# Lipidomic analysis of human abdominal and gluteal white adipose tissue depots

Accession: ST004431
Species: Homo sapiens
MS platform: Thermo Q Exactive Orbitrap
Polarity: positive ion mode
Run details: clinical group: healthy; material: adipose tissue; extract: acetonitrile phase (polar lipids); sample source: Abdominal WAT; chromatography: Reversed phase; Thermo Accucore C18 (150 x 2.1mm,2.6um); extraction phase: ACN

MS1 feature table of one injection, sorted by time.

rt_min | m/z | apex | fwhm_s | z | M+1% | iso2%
1.69 | 472.3643 | 4.4e4 | 32 | - | - | -
1.69 | 396.3678 | 4.0e4 | 16 | - | - | -
1.73 | 310.2362 | 2.6e5 | 11 | - | - | -
1.73 | 398.3274 | 1.4e5 | 32 | - | - | -
1.73 | 477.0974 | 1.2e5 | 24 | - | - | -
1.73 | 660.4911 | 7.7e4 | 11 | - | - | -
1.73 | 342.3738 | 4.6e4 | 13 | - | - | -
1.73 | 295.8842 | 4.2e4 | 37 | - | - | -
1.73 | 504.3912 | 4.1e4 | 43 | - | - | -
1.78 | 277.2379 | 1.3e5 | 11 | - | - | -
1.78 | 323.2584 | 6.6e4 | 59 | - | - | -
1.78 | 275.2587 | 5.1e4 | 11 | - | - | -
1.82 | 280.2641 | 2.5e5 | 13 | - | - | -
1.82 | 320.2567 | 2.0e5 | 16 | - | - | -
1.82 | 343.3325 | 1.3e5 | 13 | - | - | -
1.82 | 324.2538 | 1.2e5 | 16 | - | - | -
1.82 | 616.4641 | 1.1e5 | 11 | - | - | -
1.87 | 512.4171 | 4.3e5 | 13 | 1 | 28 | -
1.87 | 312.2307 | 4.0e5 | 11 | - | - | -
1.87 | 460.2948 | 4.0e5 | 11 | - | - | -
1.87 | 424.3643 | 3.3e5 | 13 | 1 | 26 | -
1.87 | 336.3114 | 3.2e5 | 11 | - | - | -
1.87 | 314.3423 | 2.9e5 | 8 | - | - | -
1.87 | 592.3739 | 2.8e5 | 11 | - | - | -
1.87 | 296.2591 | 2.4e5 | 13 | - | - | -
1.87 | 319.2848 | 1.6e5 | 19 | - | - | -
1.87 | 572.4369 | 1.1e5 | 11 | - | - | -
1.87 | 557.4459 | 7.4e4 | 13 | - | - | -
1.87 | 532.3858 | 6.9e4 | 19 | - | - | -
1.87 | 253.1441 | 6.9e4 | 13 | - | - | -
1.87 | 368.8229 | 6.4e4 | 125 | - | - | -
1.87 | 486.8686 | 6.2e4 | 117 | - | - | -
1.87 | 337.2743 | 5.7e4 | 77 | - | - | -
1.87 | 349.2361 | 4.9e4 | 24 | - | - | -
1.87 | 297.2064 | 3.6e4 | 27 | - | - | -
1.91 | 548.3476 | 3.9e5 | 11 | - | - | -
1.91 | 504.3214 | 3.9e5 | 11 | - | - | -
1.91 | 255.2324 | 3.8e5 | 19 | 1 | 16 | -
1.91 | 415.3903 | 1.8e5 | 13 | - | - | -
1.91 | 259.1910 | 1.7e5 | 8 | - | - | -
1.91 | 281.1739 | 1.6e5 | 13 | - | - | -
1.91 | 528.4116 | 1.4e5 | 13 | - | - | -
1.91 | 488.3595 | 1.4e5 | 21 | - | - | -
1.91 | 305.9127 | 1.3e5 | 147 | - | - | -
1.91 | 260.1578 | 7.4e4 | 107 | - | - | -
1.91 | 373.9004 | 7.0e4 | 123 | - | - | -
1.91 | 369.3010 | 5.5e4 | 16 | - | - | -
1.91 | 401.1758 | 5.4e4 | 21 | - | - | -
1.91 | 284.9085 | 4.1e4 | 48 | - | - | -
1.91 | 344.2436 | 3.6e4 | 24 | - | - | -
1.96 | 311.2585 | 1.4e5 | 48 | - | - | -
1.96 | 484.3856 | 1.4e5 | 13 | - | - | -
1.96 | 444.3330 | 1.3e5 | 16 | - | - | -
1.96 | 305.2476 | 6.3e4 | 93 | - | - | -
1.96 | 333.2410 | 6.1e4 | 24 | - | - | -
2.00 | 749.5147 | 4.6e5 | 11 | - | - | -
2.00 | 505.6883 | 3.7e5 | 8 | - | - | -
2.00 | 370.2959 | 2.0e5 | 11 | - | - | -
2.00 | 440.3596 | 1.3e5 | 13 | - | - | -
2.00 | 356.3166 | 1.2e5 | 40 | - | - | -
2.00 | 288.2902 | 4.0e4 | 53 | - | - | -
2.04 | 491.0126 | 3.3e5 | 11 | - | - | -
2.04 | 396.3329 | 1.2e5 | 19 | - | - | -
2.04 | 400.3064 | 1.0e5 | 16 | - | - | -
2.04 | 386.3272 | 8.7e4 | 42 | - | - | -
2.04 | 366.3010 | 6.0e4 | 21 | - | - | -
2.04 | 446.3491 | 4.8e4 | 35 | - | - | -
2.09 | 369.1258 | 3.7e5 | 13 | - | - | -
2.09 | 414.1837 | 2.6e5 | 13 | - | - | -
2.09 | 352.3065 | 1.5e5 | 13 | - | - | -
2.09 | 335.2799 | 9.3e4 | 13 | - | - | -
2.09 | 366.3220 | 6.4e4 | 16 | - | - | -
2.13 | 273.2543 | 3.4e5 | 8 | - | - | -
2.13 | 766.5327 | 1.5e5 | 11 | - | - | -
2.13 | 370.3323 | 1.0e5 | 40 | - | - | -
2.13 | 316.3216 | 9.2e4 | 13 | - | - | -
2.13 | 491.1131 | 9.0e4 | 27 | - | - | -
2.13 | 586.4524 | 6.3e4 | 16 | - | - | -
2.13 | 456.1415 | 5.0e4 | 13 | - | - | -
2.13 | 507.1388 | 4.8e4 | 11 | - | - | -
2.13 | 252.2174 | 4.4e4 | 85 | - | - | -
2.18 | 305.2692 | 4.4e5 | 16 | - | - | -
2.18 | 308.2801 | 4.0e5 | 13 | - | - | -
2.18 | 722.5066 | 3.4e5 | 11 | - | - | -
2.18 | 371.1634 | 3.1e5 | 24 | 1 | 19 | -
2.18 | 322.2958 | 2.7e5 | 16 | - | - | -
2.18 | 396.2752 | 1.5e5 | 13 | - | - | -
2.18 | 439.1511 | 7.3e4 | 88 | - | - | -
2.18 | 513.0957 | 6.4e4 | 21 | - | - | -
2.18 | 527.3678 | 4.3e4 | 42 | - | - | -
2.22 | 783.4068 | 4.1e5 | 13 | - | - | -
2.22 | 494.3254 | 3.3e5 | 13 | 1 | 23 | -
2.22 | 288.2539 | 3.2e5 | 11 | - | - | -
2.22 | 542.4271 | 7.7e4 | 35 | - | - | -
2.22 | 339.2535 | 5.4e4 | 13 | - | - | -
2.27 | 269.2480 | 2.2e5 | 27 | - | - | -
2.27 | 498.4012 | 8.8e4 | 45 | - | - | -
2.27 | 291.2317 | 7.9e4 | 64 | - | - | -
2.27 | 564.3603 | 5.4e4 | 56 | - | - | -
2.27 | 624.4420 | 5.2e4 | 67 | - | - | -
